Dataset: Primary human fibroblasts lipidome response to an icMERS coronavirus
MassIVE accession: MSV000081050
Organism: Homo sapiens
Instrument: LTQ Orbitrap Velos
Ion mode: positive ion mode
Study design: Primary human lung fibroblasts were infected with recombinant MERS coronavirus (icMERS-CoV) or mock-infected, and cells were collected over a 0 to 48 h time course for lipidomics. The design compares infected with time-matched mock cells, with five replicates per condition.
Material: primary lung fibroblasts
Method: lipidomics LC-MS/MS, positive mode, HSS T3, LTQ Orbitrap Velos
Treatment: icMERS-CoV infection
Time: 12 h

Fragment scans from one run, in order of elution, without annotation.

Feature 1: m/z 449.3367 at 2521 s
strong (>30%): 431.462
medium (5-30%): 123.148 391.482 383.462 309.329 291.244 393.283 440.983 337.260 295.036 308.325 432.215 389.268 407.292

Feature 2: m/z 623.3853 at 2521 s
strong (>30%): 511.260 567.323 455.198
weak (<5%): 623.386 399.134

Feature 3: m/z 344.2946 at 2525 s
strong (>30%): 327.317 326.368
medium (5-30%): 106.113 240.276 302.141 88.112 193.186 231.104 284.283
weak (<5%): 283.326 224.154

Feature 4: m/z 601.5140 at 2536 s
strong (>30%): 314.283 313.254 315.281
medium (5-30%): 583.604 263.103 345.302 584.616 319.386 269.258 339.361 271.272
weak (<5%): 527.545 204.204 344.408

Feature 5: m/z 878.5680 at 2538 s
strong (>30%): 287.004 791.629
medium (5-30%): 861.702 860.736 792.639 829.730 328.011 793.716 760.984 579.200 596.517 482.442 618.791 824.891

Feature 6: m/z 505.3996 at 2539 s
strong (>30%): 487.559
medium (5-30%): 431.326 445.310 379.685 449.369 496.652 497.510 307.356 447.415 317.844 442.764 407.475 401.914 460.560

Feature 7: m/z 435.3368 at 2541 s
strong (>30%): 417.395 276.232 290.190 140.975 291.284 277.213
medium (5-30%): 85.041 142.130 275.176 309.245 289.239 127.076 149.006 86.060

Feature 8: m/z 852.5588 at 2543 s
strong (>30%): 765.619
medium (5-30%): 184.098 768.460 793.923 613.046 806.560 710.705 834.718 766.873 835.443 823.874 794.867 483.684 568.277

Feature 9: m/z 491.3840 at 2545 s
strong (>30%): 473.445
medium (5-30%): 446.515 445.484 474.426 417.429 335.348 359.406 219.277 197.185 434.445
weak (<5%): 319.761 461.669 365.428 198.145

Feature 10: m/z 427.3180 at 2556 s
strong (>30%): 269.183 409.424 315.311
medium (5-30%): 128.992 185.189 287.272 268.255 408.762 371.286 410.417 203.153 301.269 367.195 111.091

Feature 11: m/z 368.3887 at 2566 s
strong (>30%): 350.410 284.354 270.303
medium (5-30%): 307.295 102.070 351.239 268.324 310.379 332.323 324.935 322.386 283.173 200.049 309.327

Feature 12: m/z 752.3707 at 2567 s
strong (>30%): 184.035 693.575
medium (5-30%): 632.237 611.747 653.852 734.728 720.733 692.445 665.603 289.189 650.605 185.075 735.467 575.851

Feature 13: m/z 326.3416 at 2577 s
strong (>30%): 251.105 309.338 308.256 266.158
medium (5-30%): 267.314 284.211 281.326 256.290 273.246 197.154 253.164 218.274 132.165 227.867

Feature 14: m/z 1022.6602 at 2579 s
strong (>30%): 937.553 1004.709 518.469 428.956 893.681
medium (5-30%): 452.419 879.789 832.503 984.622 914.594 960.018 756.073 1005.688 529.261

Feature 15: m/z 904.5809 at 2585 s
strong (>30%): 286.983 887.737 808.408 879.823 625.791 842.880 817.538 649.392 470.546
medium (5-30%): 627.130 719.606 644.700 877.804 479.245

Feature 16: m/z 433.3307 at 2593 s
strong (>30%): 289.088 275.051 148.890 141.041 127.005
medium (5-30%): 85.015 307.122 293.132 99.039 415.420
weak (<5%): 416.359

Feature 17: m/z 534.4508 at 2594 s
strong (>30%): 516.776 499.478 517.598
medium (5-30%): 447.405 425.286 427.242 474.440 446.522 414.241 394.430 492.474 415.860 515.895 151.076

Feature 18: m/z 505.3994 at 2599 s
strong (>30%): 487.481
medium (5-30%): 449.478 447.481 445.510 497.039 469.532 331.410 448.413 181.024 211.106 463.360 405.807 489.261 166.073

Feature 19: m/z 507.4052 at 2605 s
strong (>30%): 489.538
medium (5-30%): 447.426 490.579 471.518 495.527 243.102 461.523 448.436 271.122 224.950 249.167
weak (<5%): 253.049 293.134 407.502

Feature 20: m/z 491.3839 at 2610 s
strong (>30%): 473.419 446.290
medium (5-30%): 455.522 482.543 474.362 483.690 361.265 270.297 137.172 461.529 475.749
weak (<5%): 308.386 187.048 269.233

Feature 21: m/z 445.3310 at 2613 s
strong (>30%): 429.032 139.057 289.126 427.464 307.207
medium (5-30%): 287.156 141.051 305.251 85.069 436.994 99.086
weak (<5%): 148.958 341.216 387.366

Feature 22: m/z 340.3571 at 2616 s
strong (>30%): 322.374 266.209
medium (5-30%): 99.094 304.329 199.122 280.223 256.265 269.244 267.223 248.302 124.153 308.341 274.193 323.283

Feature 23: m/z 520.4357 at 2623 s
strong (>30%): 502.542 447.390 503.485
medium (5-30%): 484.475 478.566 488.515 252.154 460.987 511.068 476.403 183.119 320.353 485.427 213.183

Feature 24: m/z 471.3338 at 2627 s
strong (>30%): 330.231 453.521 331.377
medium (5-30%): 329.309 454.487 441.507 428.496 203.219 261.275 427.280 426.344 157.180 175.119 394.199

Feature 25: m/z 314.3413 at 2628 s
strong (>30%): 296.356 297.271
medium (5-30%): 254.229 279.086
weak (<5%): 256.261 123.948 158.193

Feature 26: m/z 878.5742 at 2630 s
strong (>30%): 791.608
medium (5-30%): 861.696 719.584 621.887 793.789 862.304 431.782 820.629 597.361 860.961 547.607 759.787 818.638 792.475

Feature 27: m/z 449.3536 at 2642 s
strong (>30%): 309.232 141.061 308.241 142.096 290.218 291.203 85.083
medium (5-30%): 289.097 99.116 431.468 307.242 143.122 100.128 149.970

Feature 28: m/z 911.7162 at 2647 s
strong (>30%): 651.764
medium (5-30%): 283.192 629.458 827.671 652.579 369.418 826.624 894.569 893.702
weak (<5%): 648.569 669.849 295.319 727.100 767.980

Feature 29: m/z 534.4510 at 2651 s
strong (>30%): 516.716 517.593
medium (5-30%): 515.856 476.171 489.492 150.972 474.366 490.733 447.514 266.178 475.195 488.452 472.504 451.278

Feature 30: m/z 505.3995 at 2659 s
strong (>30%): 487.515 496.822
medium (5-30%): 431.387 373.365 447.505 489.269 236.242 305.281 377.427 461.763 379.255 423.347 459.532 361.291

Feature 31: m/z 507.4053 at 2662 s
strong (>30%): 489.539
medium (5-30%): 448.497 447.521 271.217 242.984 477.491 253.195 495.482
weak (<5%): 207.239 377.444 462.775 241.012 123.122 364.964

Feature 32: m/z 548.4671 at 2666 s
strong (>30%): 530.515
medium (5-30%): 539.818 531.469 490.708 446.464 266.267 503.437 418.377 264.314 270.341 504.743 488.310 389.442 449.400

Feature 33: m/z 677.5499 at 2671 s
strong (>30%): 184.073
medium (5-30%): 185.077 186.077

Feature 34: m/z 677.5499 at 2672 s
strong (>30%): 183.988 185.001
medium (5-30%): 659.688 186.001

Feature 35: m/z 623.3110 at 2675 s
strong (>30%): 606.174 267.202 322.072
medium (5-30%): 371.132 604.628 567.437
weak (<5%): 563.430 565.499

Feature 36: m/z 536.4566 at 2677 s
strong (>30%): 281.051 299.061 415.036 149.045 104.107
medium (5-30%): 184.073 359.028 341.021 344.971 223.063 377.698 381.008 317.784 284.878

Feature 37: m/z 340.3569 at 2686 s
strong (>30%): 322.069 248.212 166.133 206.184 124.137 137.878
medium (5-30%): 303.377 304.315 211.119 295.302 305.110 241.222 99.078

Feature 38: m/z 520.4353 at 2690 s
strong (>30%): 264.314 447.463 502.610 503.463
medium (5-30%): 460.539 265.096
weak (<5%): 166.143 462.070 474.827 459.454

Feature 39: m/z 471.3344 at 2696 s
strong (>30%): 330.302 453.487
medium (5-30%): 329.117 331.310 415.371 271.274 356.327 411.303 413.396 452.769 454.343 430.284 261.192 173.044

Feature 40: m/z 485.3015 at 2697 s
strong (>30%): 425.319 466.679
medium (5-30%): 405.473 440.523 421.450 345.368 233.138 396.390 464.306 365.375 177.209 201.032 215.271 427.368

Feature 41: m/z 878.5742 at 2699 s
strong (>30%): 791.619 861.026
medium (5-30%): 697.732 716.497 640.747 432.386 820.507 679.727 794.551 465.360 590.540 788.308 423.506 507.059

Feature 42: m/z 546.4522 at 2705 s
strong (>30%): 447.478 529.550 528.705
medium (5-30%): 475.473 347.277 473.136 201.852 462.256 429.461 485.487 413.348 501.701 346.291 167.836

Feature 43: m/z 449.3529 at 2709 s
strong (>30%): 149.023 150.027
medium (5-30%): 151.027 109.100 429.921 199.081

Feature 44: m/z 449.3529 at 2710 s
strong (>30%): 291.177 141.062 290.190 142.071 289.172 85.056
medium (5-30%): 308.211 309.202 99.045 143.124 100.131 86.052 431.495 307.203

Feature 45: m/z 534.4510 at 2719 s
strong (>30%): 516.516 517.555 447.431
medium (5-30%): 479.336 498.438 296.342 362.409 499.458 476.192 462.405 472.449 193.072 450.243 474.410

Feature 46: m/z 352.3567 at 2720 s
strong (>30%): 334.376 335.417 268.321 307.373 97.105
medium (5-30%): 212.143 317.269 226.185 125.087 84.979 82.899 284.290 153.085 187.022

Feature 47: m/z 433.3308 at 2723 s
strong (>30%): 275.058 289.232 141.065 127.036 148.984 85.078 415.465
medium (5-30%): 307.191 293.153 416.476 99.095 321.056 167.071
weak (<5%): 322.994

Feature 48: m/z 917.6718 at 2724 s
strong (>30%): 470.361 471.390 469.331
weak (<5%): 286.936

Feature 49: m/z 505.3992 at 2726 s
strong (>30%): 487.566
medium (5-30%): 497.058 389.294 463.350 469.508 449.514 201.161 289.342 435.456 442.521 498.186 167.187 420.395 379.353

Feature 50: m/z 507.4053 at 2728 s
strong (>30%): 489.580
medium (5-30%): 447.410 471.737 461.757 448.414 451.446 271.074 243.058 462.468 235.053 477.427
weak (<5%): 349.424 253.105 307.220

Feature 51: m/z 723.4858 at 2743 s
strong (>30%): 184.073 540.474
medium (5-30%): 146.981 664.465 603.535 564.153 200.770 563.847 128.123 494.678 462.784 167.981 554.540 190.021

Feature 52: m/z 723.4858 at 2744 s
strong (>30%): 664.725
medium (5-30%): 538.705 665.642 540.732 625.677 705.791 184.077 663.594
weak (<5%): 599.737 541.586 679.762 411.302

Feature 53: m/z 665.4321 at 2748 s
strong (>30%): 647.505 609.451
medium (5-30%): 591.481
weak (<5%): 553.360

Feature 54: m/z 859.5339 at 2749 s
strong (>30%): 282.975 577.565 599.586
medium (5-30%): 469.374 413.254 674.752
weak (<5%): 617.702 265.004

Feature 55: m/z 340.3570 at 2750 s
strong (>30%): 111.085 325.150 322.233 172.207 88.084 200.230 102.100 121.080
medium (5-30%): 122.034 242.199 186.115 109.054 115.892 139.091

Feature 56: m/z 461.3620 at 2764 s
strong (>30%): 307.165 321.227 141.091 289.137
medium (5-30%): 155.134 99.033 166.988 85.075 443.491 148.982 303.136 83.098
weak (<5%): 444.423

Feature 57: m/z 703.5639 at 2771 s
strong (>30%): 183.995 185.002
medium (5-30%): 685.598 186.007

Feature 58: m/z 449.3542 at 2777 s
strong (>30%): 291.136 290.160 141.051 142.070 289.119 85.028
medium (5-30%): 309.198 99.032 308.171 143.116 431.346 100.120 86.002 148.977

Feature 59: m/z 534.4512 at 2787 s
strong (>30%): 516.588
medium (5-30%): 517.351 476.568 474.677 505.451 444.774 447.423 452.719 399.953 316.337 310.691 492.327 165.182 473.574

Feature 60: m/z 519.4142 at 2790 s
strong (>30%): 463.437 461.522 502.426
medium (5-30%): 474.478 361.391 363.384 281.208 510.940 460.123 389.352 447.459 398.369 205.019 417.346
